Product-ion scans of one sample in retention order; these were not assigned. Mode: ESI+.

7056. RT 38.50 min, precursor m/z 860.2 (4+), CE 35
mz = [406.9, 734.3, 751.4, 762.8, 763.7, 768.3, 807.4, 808.0, 827.6, 833.5, 834.5, 835.8, 836.7, 842.3, 875.3, 883.9, 884.7, 885.6, 886.5, 890.8, 897.1, 912.9, 913.5, 934.5, 943.1, 956.4, 957.3, 958.0, 961.6, 962.4, 967.9, 1005.5, 1010.9, 1011.7, 1067.0, 1131.3]
intensity = [7, 6, 6, 84, 81, 6, 33, 12, 9, 10, 9, 41, 53, 15, 8, 31, 15, 8, 12, 8, 8, 16, 18, 12, 13, 34, 100, 24, 9, 8, 16, 26, 14, 16, 8, 6]

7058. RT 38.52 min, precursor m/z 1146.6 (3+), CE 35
mz = [763.0, 763.8, 806.8, 807.7, 808.8, 836.3, 837.2, 886.8, 943.4, 999.9, 1000.6, 1001.3, 1036.4, 1037.2, 1093.0, 1093.7, 1094.4, 1129.6, 1187.0, 1252.5, 1253.4, 1367.2, 1368.3, 1438.5, 1439.5, 1440.5, 1553.2, 1667.6, 1668.5, 1767.3, 1768.6, 1824.1, 1825.2, 1826.3, 1913.5, 1914.5]
intensity = [26, 31, 46, 100, 15, 50, 22, 28, 38, 20, 21, 34, 35, 28, 13, 27, 22, 15, 12, 11, 16, 20, 12, 13, 19, 14, 15, 15, 14, 28, 12, 18, 31, 27, 16, 13]

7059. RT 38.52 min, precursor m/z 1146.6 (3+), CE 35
mz = [733.6, 762.4, 763.1, 806.3, 807.2, 826.6, 835.0, 836.0, 885.3, 998.5, 999.8, 1028.4, 1035.6, 1036.5, 1039.4, 1092.2, 1093.1, 1093.9, 1128.6, 1251.6, 1253.2, 1344.1, 1391.4, 1392.2, 1438.3, 1439.4, 1440.6, 1551.5, 1554.8, 1666.9, 1668.0, 1765.8, 1767.1, 1824.7, 1825.5, 1826.5]
intensity = [12, 24, 26, 56, 67, 25, 31, 100, 13, 18, 68, 11, 55, 36, 17, 19, 14, 12, 36, 16, 30, 39, 12, 18, 22, 44, 23, 17, 13, 17, 12, 32, 65, 27, 18, 20]

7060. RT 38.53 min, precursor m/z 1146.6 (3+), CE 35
mz = [763.4, 764.2, 806.9, 807.7, 808.7, 827.8, 836.7, 886.5, 887.1, 943.8, 1000.5, 1001.3, 1036.5, 1037.3, 1067.3, 1093.9, 1094.7, 1186.8, 1187.7, 1253.4, 1254.3, 1345.5, 1367.2, 1368.5, 1439.4, 1440.4, 1553.4, 1554.4, 1667.5, 1668.4, 1767.2, 1768.1, 1769.0, 1825.3, 1826.3, 1914.6]
intensity = [30, 25, 18, 100, 20, 15, 54, 12, 17, 37, 28, 34, 29, 34, 12, 46, 12, 24, 13, 19, 15, 12, 19, 15, 23, 15, 18, 14, 16, 21, 17, 22, 15, 26, 30, 14]

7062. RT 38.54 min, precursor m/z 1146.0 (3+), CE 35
mz = [817.0, 1044.9, 1046.5, 1099.8, 1102.7]
intensity = [58, 67, 78, 100, 59]

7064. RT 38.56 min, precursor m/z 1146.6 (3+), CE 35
mz = [763.3, 764.1, 806.9, 807.7, 808.7, 835.8, 836.5, 837.2, 886.8, 943.1, 944.3, 999.5, 1000.4, 1001.3, 1036.0, 1036.8, 1067.3, 1092.9, 1093.8, 1129.4, 1130.4, 1181.2, 1186.6, 1187.5, 1253.1, 1254.2, 1367.3, 1439.3, 1553.5, 1667.6, 1668.4, 1767.5, 1768.5, 1824.3, 1825.6, 1913.5]
intensity = [39, 20, 68, 100, 19, 30, 35, 26, 24, 45, 22, 13, 35, 29, 16, 46, 19, 19, 45, 18, 14, 15, 18, 15, 22, 19, 20, 28, 26, 18, 15, 33, 17, 23, 56, 15]

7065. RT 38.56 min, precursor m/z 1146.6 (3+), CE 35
mz = [762.3, 763.2, 806.3, 807.1, 835.4, 836.2, 885.9, 942.5, 943.5, 999.0, 1000.1, 1034.8, 1035.6, 1036.6, 1092.6, 1093.8, 1128.4, 1129.5, 1181.2, 1185.5, 1252.4, 1253.3, 1308.1, 1367.3, 1401.2, 1438.1, 1438.8, 1439.8, 1552.8, 1666.1, 1666.8, 1667.7, 1766.2, 1767.0, 1824.2, 1825.0]
intensity = [22, 38, 81, 100, 53, 51, 30, 46, 33, 27, 82, 33, 69, 25, 93, 21, 25, 26, 23, 42, 43, 25, 24, 25, 19, 19, 25, 28, 19, 21, 23, 34, 24, 21, 25, 33]

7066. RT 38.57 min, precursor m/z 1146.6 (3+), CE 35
mz = [763.3, 764.1, 807.2, 807.8, 808.7, 827.8, 836.4, 837.1, 886.7, 943.4, 944.1, 1000.4, 1001.3, 1036.6, 1037.4, 1067.4, 1093.3, 1094.1, 1130.2, 1187.1, 1253.3, 1254.2, 1309.3, 1367.1, 1368.2, 1439.4, 1440.4, 1554.4, 1667.5, 1668.4, 1767.5, 1768.5, 1825.3, 1826.0, 1826.6, 1914.5]
intensity = [30, 28, 34, 100, 17, 14, 40, 31, 28, 16, 22, 21, 35, 23, 29, 12, 13, 46, 15, 15, 14, 12, 14, 19, 11, 16, 16, 14, 17, 15, 23, 24, 23, 15, 22, 13]

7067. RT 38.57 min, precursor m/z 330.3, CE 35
mz = [102.0, 106.0, 286.4, 312.3, 313.3, 330.4]
intensity = [4, 6, 6, 100, 3, 26]

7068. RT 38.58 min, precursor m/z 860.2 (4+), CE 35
mz = [407.1, 537.1, 720.1, 734.4, 750.5, 762.7, 763.6, 764.7, 806.8, 807.6, 825.6, 834.4, 835.8, 836.7, 842.1, 875.4, 883.7, 884.5, 885.9, 886.6, 913.1, 914.1, 934.4, 943.5, 944.6, 956.5, 957.3, 958.4, 961.7, 968.1, 976.7, 1004.6, 1005.7, 1011.4, 1067.5, 1131.3]
intensity = [5, 5, 5, 7, 5, 29, 73, 7, 12, 22, 6, 11, 52, 53, 8, 10, 10, 33, 11, 5, 19, 7, 5, 6, 4, 14, 100, 6, 7, 14, 4, 4, 20, 17, 4, 4]

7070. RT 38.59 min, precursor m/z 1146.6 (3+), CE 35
mz = [763.3, 764.2, 806.9, 807.7, 808.8, 835.4, 836.4, 837.3, 886.5, 887.3, 942.9, 943.8, 999.9, 1000.6, 1001.4, 1036.4, 1037.1, 1067.4, 1093.2, 1094.3, 1129.5, 1186.5, 1187.2, 1253.2, 1367.3, 1439.4, 1440.4, 1553.3, 1667.5, 1766.6, 1767.5, 1768.5, 1824.3, 1825.4, 1826.4, 1913.6]
intensity = [39, 22, 46, 100, 13, 12, 46, 20, 15, 13, 15, 32, 20, 26, 22, 32, 25, 13, 33, 30, 15, 16, 13, 23, 20, 25, 14, 18, 22, 13, 16, 24, 22, 28, 25, 14]

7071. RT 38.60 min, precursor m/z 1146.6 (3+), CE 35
mz = [763.2, 801.0, 806.8, 826.2, 827.3, 835.4, 836.3, 886.0, 933.1, 942.6, 999.3, 1000.7, 1035.6, 1092.6, 1093.4, 1181.7, 1186.3, 1253.6, 1308.1, 1344.7, 1367.8, 1440.5, 1551.5, 1552.7, 1553.5, 1665.6, 1666.7, 1667.4, 1765.8, 1767.4, 1768.4, 1823.3, 1824.4, 1825.9, 1911.8, 1913.0]
intensity = [53, 24, 100, 18, 36, 58, 38, 32, 16, 39, 26, 30, 32, 17, 69, 28, 31, 20, 22, 31, 17, 20, 26, 27, 17, 24, 21, 24, 34, 48, 20, 40, 27, 25, 19, 18]

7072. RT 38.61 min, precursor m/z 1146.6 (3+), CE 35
mz = [762.9, 763.7, 807.4, 808.2, 827.9, 836.4, 837.1, 886.6, 887.3, 943.6, 1000.4, 1001.3, 1036.5, 1037.1, 1067.4, 1093.7, 1094.3, 1129.9, 1187.0, 1253.2, 1254.4, 1345.0, 1367.3, 1368.2, 1439.5, 1440.3, 1553.9, 1667.6, 1668.5, 1767.7, 1768.6, 1824.5, 1825.5, 1826.4, 1913.7, 1914.6]
intensity = [15, 50, 100, 89, 18, 51, 46, 26, 22, 58, 60, 48, 39, 40, 18, 37, 30, 27, 26, 28, 26, 18, 27, 18, 31, 22, 16, 32, 24, 35, 30, 15, 33, 39, 19, 20]

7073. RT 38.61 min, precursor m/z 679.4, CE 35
mz = [221.0, 274.5, 277.1, 335.2, 343.0, 345.2, 354.3, 357.4, 367.3, 379.3, 389.5, 393.1, 415.6, 421.6, 423.2, 435.6, 438.3, 491.1, 509.4, 517.5, 537.4, 573.2, 605.5, 619.6, 623.5, 625.2, 629.5, 635.2, 642.7, 643.3, 647.2, 648.5, 652.2, 660.3, 661.5, 669.9]
intensity = [5, 6, 20, 8, 7, 4, 5, 6, 8, 8, 4, 6, 6, 4, 9, 8, 8, 11, 5, 7, 7, 5, 5, 8, 7, 8, 20, 4, 6, 5, 30, 5, 5, 26, 100, 10]

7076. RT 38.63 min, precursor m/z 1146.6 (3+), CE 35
mz = [763.8, 806.2, 807.4, 808.3, 836.3, 837.2, 886.5, 943.4, 944.2, 999.9, 1000.9, 1036.5, 1037.3, 1067.4, 1093.4, 1094.2, 1186.3, 1187.2, 1253.2, 1254.2, 1345.2, 1367.2, 1368.3, 1438.4, 1439.4, 1440.4, 1553.4, 1667.5, 1668.5, 1766.5, 1767.5, 1768.3, 1824.7, 1825.8, 1827.0, 1912.9]
intensity = [30, 19, 100, 46, 48, 20, 24, 32, 16, 18, 47, 31, 24, 12, 19, 28, 17, 10, 18, 11, 12, 14, 14, 10, 24, 12, 15, 18, 12, 13, 18, 11, 25, 39, 10, 14]

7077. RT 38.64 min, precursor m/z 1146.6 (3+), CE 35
mz = [762.5, 763.4, 806.2, 807.0, 807.9, 823.0, 826.6, 835.3, 836.1, 836.9, 884.8, 942.3, 943.2, 999.3, 1000.3, 1035.3, 1036.1, 1092.9, 1128.8, 1180.0, 1181.4, 1186.1, 1253.6, 1307.7, 1365.5, 1367.4, 1438.2, 1439.3, 1552.3, 1666.9, 1667.7, 1766.8, 1767.8, 1823.0, 1824.1, 1825.3]
intensity = [23, 28, 73, 91, 31, 17, 18, 100, 45, 20, 32, 50, 54, 51, 42, 21, 41, 83, 48, 18, 21, 37, 21, 19, 17, 19, 26, 38, 21, 35, 37, 42, 24, 19, 17, 39]

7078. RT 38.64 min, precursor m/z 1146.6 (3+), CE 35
mz = [763.3, 764.2, 807.3, 808.2, 828.1, 836.6, 837.2, 886.7, 943.5, 944.3, 1000.2, 1000.8, 1036.3, 1037.0, 1093.3, 1094.0, 1094.7, 1129.5, 1181.1, 1187.1, 1253.3, 1254.2, 1367.4, 1368.4, 1439.4, 1440.4, 1553.5, 1667.3, 1668.3, 1767.6, 1768.6, 1824.4, 1825.4, 1826.3, 1827.3, 1914.6]
intensity = [50, 42, 100, 92, 16, 44, 38, 41, 38, 19, 21, 44, 18, 51, 30, 39, 18, 16, 18, 23, 23, 24, 24, 18, 30, 25, 20, 17, 34, 35, 30, 20, 37, 34, 23, 17]

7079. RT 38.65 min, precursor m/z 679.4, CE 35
mz = [251.0, 267.4, 277.2, 287.2, 313.4, 319.5, 327.3, 349.4, 380.4, 423.3, 433.4, 479.4, 481.4, 485.6, 503.5, 517.5, 524.5, 537.6, 540.1, 578.2, 583.0, 587.0, 597.8, 599.1, 609.4, 619.5, 625.6, 629.2, 633.4, 634.5, 643.4, 647.1, 660.3, 661.5, 669.7, 670.3]
intensity = [5, 7, 19, 7, 5, 7, 6, 7, 5, 6, 10, 5, 8, 6, 5, 20, 6, 8, 11, 12, 14, 7, 14, 9, 5, 9, 5, 19, 13, 10, 30, 48, 30, 100, 18, 5]

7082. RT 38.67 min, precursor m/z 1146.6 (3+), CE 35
mz = [763.3, 764.2, 806.7, 807.7, 808.5, 835.8, 836.7, 886.7, 943.2, 944.0, 1000.4, 1001.1, 1036.4, 1067.5, 1092.9, 1093.6, 1094.3, 1129.4, 1186.4, 1253.3, 1254.3, 1367.4, 1368.3, 1439.5, 1440.3, 1553.4, 1554.4, 1667.5, 1668.5, 1766.6, 1767.5, 1768.5, 1824.2, 1825.3, 1826.3, 1913.7]
intensity = [36, 21, 40, 100, 18, 28, 43, 21, 31, 14, 36, 18, 32, 12, 11, 33, 17, 14, 18, 20, 11, 15, 11, 17, 12, 12, 11, 17, 17, 11, 26, 13, 16, 29, 28, 17]

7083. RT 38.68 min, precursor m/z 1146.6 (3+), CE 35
mz = [733.7, 762.8, 807.1, 826.9, 835.7, 836.6, 886.3, 942.3, 943.2, 999.5, 1000.5, 1035.8, 1036.6, 1066.5, 1067.7, 1092.9, 1181.4, 1185.1, 1185.8, 1252.0, 1365.2, 1368.0, 1439.2, 1440.0, 1451.4, 1553.2, 1666.6, 1667.4, 1764.9, 1765.8, 1766.5, 1767.6, 1768.6, 1823.0, 1824.1, 1825.5]
intensity = [14, 13, 100, 33, 48, 19, 11, 18, 21, 29, 11, 23, 16, 11, 10, 35, 12, 12, 21, 9, 14, 9, 24, 10, 11, 23, 12, 20, 12, 10, 13, 25, 9, 9, 15, 14]

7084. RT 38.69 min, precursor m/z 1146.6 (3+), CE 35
mz = [763.5, 764.3, 807.3, 808.2, 827.6, 836.4, 837.2, 886.4, 887.3, 943.4, 944.1, 1000.9, 1036.5, 1037.3, 1067.3, 1093.7, 1094.8, 1130.0, 1186.8, 1253.4, 1345.4, 1367.2, 1368.3, 1402.4, 1439.4, 1440.4, 1553.4, 1554.3, 1667.5, 1668.5, 1767.6, 1768.6, 1825.5, 1826.5, 1827.7, 1914.6]
intensity = [43, 30, 100, 85, 23, 45, 42, 21, 18, 29, 26, 65, 33, 50, 16, 49, 16, 18, 33, 18, 15, 23, 21, 15, 32, 22, 20, 18, 22, 24, 29, 28, 39, 40, 17, 18]

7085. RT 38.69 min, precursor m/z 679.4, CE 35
mz = [269.3, 273.7, 277.2, 299.2, 306.0, 347.2, 359.2, 387.5, 407.3, 416.0, 423.0, 440.8, 460.1, 461.5, 471.3, 483.3, 487.3, 516.2, 524.6, 532.4, 548.1, 581.3, 591.6, 593.1, 597.5, 598.7, 604.3, 625.2, 628.6, 633.7, 634.8, 642.3, 643.3, 647.2, 660.6, 661.3]
intensity = [4, 4, 49, 4, 4, 5, 5, 8, 4, 11, 7, 6, 6, 6, 5, 4, 4, 4, 5, 5, 6, 6, 10, 5, 4, 10, 5, 5, 5, 5, 10, 17, 17, 28, 41, 100]

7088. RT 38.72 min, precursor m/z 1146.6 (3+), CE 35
mz = [762.8, 763.7, 806.2, 807.5, 808.6, 836.3, 837.0, 837.7, 886.4, 943.4, 944.1, 1000.4, 1001.2, 1035.8, 1036.8, 1067.3, 1092.9, 1093.9, 1129.9, 1181.3, 1186.5, 1187.4, 1252.5, 1253.4, 1367.2, 1439.3, 1553.4, 1667.5, 1668.4, 1766.6, 1767.6, 1768.5, 1824.6, 1825.6, 1826.5, 1913.7]
intensity = [13, 29, 15, 100, 12, 35, 15, 10, 13, 18, 15, 22, 10, 15, 34, 12, 10, 31, 12, 9, 11, 13, 9, 12, 16, 21, 13, 11, 11, 13, 14, 13, 21, 24, 10, 11]

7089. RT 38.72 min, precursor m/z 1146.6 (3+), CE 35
mz = [537.4, 619.2, 750.6, 762.3, 762.9, 796.8, 806.4, 807.3, 809.1, 822.9, 834.8, 835.5, 836.3, 876.4, 877.6, 942.8, 999.4, 1000.2, 1035.8, 1093.0, 1115.0, 1186.6, 1253.5, 1307.5, 1343.9, 1345.0, 1401.3, 1440.3, 1451.5, 1666.2, 1667.1, 1667.8, 1768.0, 1769.6, 1823.7, 1825.0]
intensity = [26, 34, 21, 31, 40, 34, 60, 92, 22, 55, 30, 53, 35, 39, 40, 35, 100, 97, 40, 50, 24, 49, 34, 35, 33, 21, 30, 59, 34, 29, 39, 30, 21, 24, 26, 59]

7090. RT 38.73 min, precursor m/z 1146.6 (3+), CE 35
mz = [763.3, 764.2, 807.3, 808.2, 827.7, 836.4, 837.3, 886.4, 943.4, 944.2, 1000.7, 1001.6, 1036.7, 1037.3, 1067.3, 1093.5, 1094.3, 1129.8, 1187.1, 1253.3, 1254.2, 1345.4, 1367.3, 1368.2, 1439.5, 1440.4, 1553.5, 1554.3, 1666.9, 1667.9, 1668.7, 1767.4, 1768.4, 1824.7, 1825.5, 1826.4]
intensity = [40, 33, 100, 94, 19, 70, 42, 25, 20, 45, 67, 23, 38, 40, 17, 28, 59, 27, 19, 24, 20, 21, 19, 20, 28, 22, 16, 20, 17, 26, 23, 27, 41, 19, 31, 40]

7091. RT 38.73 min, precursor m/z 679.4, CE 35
mz = [217.2, 237.2, 277.1, 337.6, 343.4, 351.3, 396.0, 419.3, 423.1, 435.4, 465.3, 467.3, 489.7, 499.4, 502.9, 508.7, 511.4, 517.2, 536.2, 549.3, 564.6, 573.3, 580.1, 581.5, 582.5, 587.3, 615.6, 620.0, 623.8, 633.4, 634.5, 643.3, 647.3, 660.9, 661.5, 670.0]
intensity = [12, 7, 28, 8, 9, 6, 8, 9, 7, 9, 6, 7, 8, 18, 20, 11, 6, 15, 8, 15, 8, 7, 8, 7, 15, 13, 7, 15, 7, 9, 8, 25, 47, 45, 100, 19]

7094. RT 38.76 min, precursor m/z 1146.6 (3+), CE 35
mz = [763.4, 764.2, 806.8, 807.5, 808.2, 836.0, 836.8, 886.7, 942.9, 943.6, 944.2, 1000.6, 1001.8, 1036.5, 1037.3, 1067.3, 1093.7, 1094.8, 1129.5, 1186.6, 1253.3, 1254.3, 1367.4, 1368.3, 1439.4, 1440.4, 1553.2, 1554.4, 1667.6, 1668.5, 1767.6, 1768.7, 1824.5, 1825.3, 1826.4, 1913.7]
intensity = [62, 26, 54, 100, 62, 29, 80, 40, 27, 29, 24, 84, 18, 61, 31, 23, 68, 21, 30, 18, 28, 22, 28, 18, 31, 19, 28, 18, 27, 21, 38, 28, 20, 42, 41, 32]

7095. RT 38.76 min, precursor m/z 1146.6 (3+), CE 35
mz = [762.8, 763.6, 764.2, 802.8, 805.7, 806.7, 807.6, 835.0, 836.1, 885.3, 943.3, 999.5, 1035.8, 1036.9, 1092.8, 1094.1, 1128.8, 1180.4, 1185.6, 1252.4, 1254.2, 1308.0, 1367.3, 1437.7, 1438.5, 1439.5, 1450.7, 1451.3, 1552.2, 1553.5, 1665.5, 1667.4, 1766.2, 1767.3, 1825.4, 1912.6]
intensity = [57, 16, 45, 16, 56, 100, 53, 28, 96, 26, 52, 57, 19, 18, 34, 19, 26, 19, 17, 16, 20, 35, 70, 19, 16, 18, 29, 28, 46, 39, 27, 68, 53, 67, 23, 30]

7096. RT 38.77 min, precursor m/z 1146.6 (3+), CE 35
mz = [763.4, 764.2, 807.3, 808.1, 827.2, 828.0, 836.4, 837.2, 886.8, 943.4, 944.0, 1000.4, 1001.1, 1036.4, 1037.2, 1067.2, 1093.8, 1129.6, 1181.3, 1187.1, 1253.1, 1254.2, 1309.4, 1345.0, 1439.3, 1440.3, 1554.2, 1666.9, 1667.5, 1668.3, 1767.5, 1768.4, 1769.3, 1825.2, 1826.4, 1914.5]
intensity = [50, 26, 97, 100, 21, 17, 64, 32, 38, 23, 26, 46, 49, 34, 43, 16, 64, 19, 16, 37, 28, 16, 19, 15, 38, 19, 16, 15, 17, 25, 33, 28, 18, 38, 34, 20]

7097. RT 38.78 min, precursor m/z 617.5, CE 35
mz = [261.4, 303.4, 317.4, 335.5, 337.3, 339.3, 345.4, 373.4, 417.4, 491.4, 501.4, 505.4, 507.6, 519.4, 525.4, 533.4, 543.4, 547.5, 561.6, 581.5, 599.4]
intensity = [2, 2, 2, 4, 6, 6, 2, 2, 3, 4, 2, 6, 4, 8, 21, 8, 14, 4, 5, 6, 100]

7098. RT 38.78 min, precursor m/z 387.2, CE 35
mz = [119.0, 127.1, 135.0, 137.1, 145.0, 157.0, 173.2, 185.2, 203.1, 214.5, 221.2, 223.2, 233.2, 245.2, 263.0, 265.1, 281.0, 322.9, 324.2, 327.2, 341.2, 342.2, 343.3, 350.7, 368.4, 369.3, 370.2]
intensity = [20, 39, 9, 4, 10, 2, 2, 3, 6, 4, 2, 3, 11, 11, 54, 30, 100, 3, 2, 3, 6, 3, 3, 7, 9, 25, 3]

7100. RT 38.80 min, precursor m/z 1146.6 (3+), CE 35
mz = [762.7, 763.4, 764.2, 806.3, 807.3, 808.1, 835.9, 836.5, 837.2, 886.0, 886.8, 942.9, 943.8, 1000.4, 1001.2, 1036.5, 1037.1, 1092.9, 1093.6, 1094.3, 1129.8, 1187.4, 1253.2, 1367.3, 1368.3, 1439.4, 1440.4, 1667.5, 1668.6, 1766.8, 1767.6, 1768.6, 1824.6, 1825.6, 1826.6, 1912.7]
intensity = [16, 30, 29, 17, 100, 72, 20, 46, 29, 12, 25, 18, 36, 54, 32, 38, 24, 20, 28, 30, 19, 15, 25, 25, 13, 29, 20, 33, 18, 13, 28, 20, 26, 46, 16, 12]

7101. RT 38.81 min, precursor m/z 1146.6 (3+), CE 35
mz = [761.9, 762.7, 806.0, 806.8, 807.9, 827.0, 834.5, 835.7, 885.8, 942.4, 943.4, 999.6, 1035.4, 1036.5, 1092.5, 1093.2, 1180.9, 1185.0, 1186.0, 1252.2, 1253.1, 1343.6, 1366.4, 1401.0, 1438.4, 1439.2, 1552.2, 1553.2, 1666.2, 1667.1, 1766.6, 1767.6, 1823.3, 1824.3, 1825.4, 1913.1]
intensity = [17, 23, 27, 100, 17, 23, 13, 28, 21, 26, 25, 20, 31, 15, 18, 13, 12, 12, 18, 14, 12, 17, 22, 21, 11, 15, 13, 13, 16, 22, 30, 11, 13, 18, 26, 10]

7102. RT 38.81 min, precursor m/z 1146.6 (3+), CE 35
mz = [763.8, 807.4, 808.2, 828.0, 836.4, 837.2, 886.5, 887.1, 943.8, 1000.4, 1001.2, 1036.5, 1037.1, 1093.6, 1094.3, 1129.5, 1130.3, 1186.6, 1187.5, 1253.3, 1345.0, 1367.4, 1368.3, 1439.4, 1440.3, 1553.5, 1554.3, 1667.5, 1668.4, 1767.6, 1768.6, 1825.3, 1826.1, 1826.7, 1913.6, 1914.4]
intensity = [49, 100, 78, 15, 37, 33, 14, 14, 50, 29, 30, 28, 33, 29, 31, 16, 20, 19, 12, 17, 14, 25, 14, 16, 19, 15, 17, 23, 22, 25, 27, 35, 16, 18, 15, 12]

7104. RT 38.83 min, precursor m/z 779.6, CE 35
mz = [285.3, 353.2, 407.4, 439.3, 457.2, 463.4, 475.0, 481.0, 531.6, 551.3, 555.5, 571.2, 596.2, 606.3, 617.5, 620.5, 627.3, 637.3, 638.4, 648.1, 653.8, 677.1, 680.9, 698.1, 701.8, 725.4, 733.6, 735.8, 742.9, 743.7, 747.6, 749.5, 750.9, 757.6, 758.5, 761.3]
intensity = [5, 5, 5, 3, 4, 4, 6, 13, 4, 4, 4, 8, 3, 3, 93, 13, 4, 3, 28, 5, 4, 5, 5, 8, 3, 14, 6, 5, 6, 29, 8, 4, 6, 7, 5, 100]

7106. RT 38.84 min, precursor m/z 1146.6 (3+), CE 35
mz = [762.9, 763.6, 807.2, 808.2, 835.8, 836.7, 885.7, 886.7, 943.3, 944.2, 1000.0, 1000.8, 1001.8, 1035.9, 1036.8, 1093.4, 1094.0, 1094.8, 1129.9, 1186.8, 1253.3, 1367.4, 1438.4, 1439.3, 1440.3, 1553.3, 1554.3, 1667.4, 1668.5, 1766.9, 1767.6, 1768.5, 1824.3, 1825.4, 1826.4, 1913.5]
intensity = [19, 32, 100, 60, 23, 51, 14, 23, 40, 22, 16, 43, 10, 16, 37, 22, 23, 11, 16, 21, 19, 21, 12, 17, 15, 18, 13, 23, 14, 12, 20, 17, 20, 33, 27, 10]

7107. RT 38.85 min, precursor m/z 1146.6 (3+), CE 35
mz = [734.0, 762.8, 805.1, 806.2, 807.0, 835.3, 836.1, 885.4, 941.8, 942.7, 943.3, 999.4, 1000.5, 1035.9, 1067.5, 1091.8, 1092.8, 1128.4, 1129.3, 1185.4, 1186.3, 1251.6, 1253.0, 1254.4, 1367.1, 1368.4, 1437.8, 1439.1, 1666.5, 1667.7, 1766.0, 1767.0, 1824.2, 1825.1, 1826.5, 1912.5]
intensity = [22, 53, 23, 93, 100, 64, 32, 27, 30, 28, 23, 76, 32, 83, 27, 35, 52, 31, 24, 28, 25, 26, 51, 27, 24, 21, 45, 47, 44, 40, 32, 48, 36, 31, 19, 26]

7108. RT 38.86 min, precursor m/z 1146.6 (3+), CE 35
mz = [763.4, 764.2, 807.3, 808.2, 827.6, 836.2, 836.8, 837.7, 886.7, 943.6, 944.4, 1000.7, 1001.4, 1036.7, 1037.3, 1093.6, 1094.4, 1129.8, 1187.0, 1253.2, 1254.2, 1345.2, 1367.3, 1368.2, 1439.3, 1440.3, 1553.3, 1667.4, 1668.4, 1767.6, 1768.6, 1825.1, 1825.7, 1826.4, 1913.8, 1914.7]
intensity = [44, 28, 100, 91, 18, 16, 56, 14, 35, 22, 33, 45, 35, 28, 35, 51, 30, 25, 30, 21, 21, 19, 16, 16, 23, 24, 18, 25, 21, 31, 29, 20, 24, 34, 17, 15]

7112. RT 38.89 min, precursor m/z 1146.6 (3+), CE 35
mz = [763.2, 764.1, 806.8, 807.5, 808.1, 836.0, 836.7, 886.8, 943.0, 943.9, 999.9, 1000.8, 1036.4, 1037.1, 1067.1, 1093.5, 1094.4, 1129.4, 1130.3, 1186.5, 1187.3, 1253.3, 1367.3, 1439.2, 1440.3, 1553.2, 1554.5, 1667.7, 1766.8, 1767.6, 1768.5, 1824.2, 1825.2, 1826.4, 1913.4, 1914.4]
intensity = [62, 40, 70, 87, 100, 49, 82, 42, 51, 48, 36, 70, 65, 28, 33, 57, 44, 30, 24, 30, 23, 46, 36, 43, 32, 35, 23, 37, 34, 35, 28, 26, 57, 48, 26, 23]

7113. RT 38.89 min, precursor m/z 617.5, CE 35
mz = [261.2, 263.3, 289.4, 335.4, 337.2, 339.4, 359.4, 373.4, 377.3, 387.5, 407.4, 417.4, 421.2, 433.3, 435.4, 447.3, 477.5, 487.5, 491.4, 501.4, 505.4, 507.5, 519.5, 524.3, 525.4, 533.5, 543.6, 547.4, 559.5, 561.4, 581.7, 599.5]
intensity = [2, 2, 2, 5, 7, 5, 2, 2, 2, 2, 2, 3, 2, 2, 2, 2, 2, 2, 3, 2, 7, 4, 8, 3, 21, 8, 16, 4, 3, 6, 4, 100]

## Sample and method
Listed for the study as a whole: Physcomitrium patens, blank sample
Mass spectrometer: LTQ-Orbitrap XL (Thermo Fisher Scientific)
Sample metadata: strain: Gransden; tissue: gametophore; organism: Physcomitrium patens; treatment: 15N treatment
Title: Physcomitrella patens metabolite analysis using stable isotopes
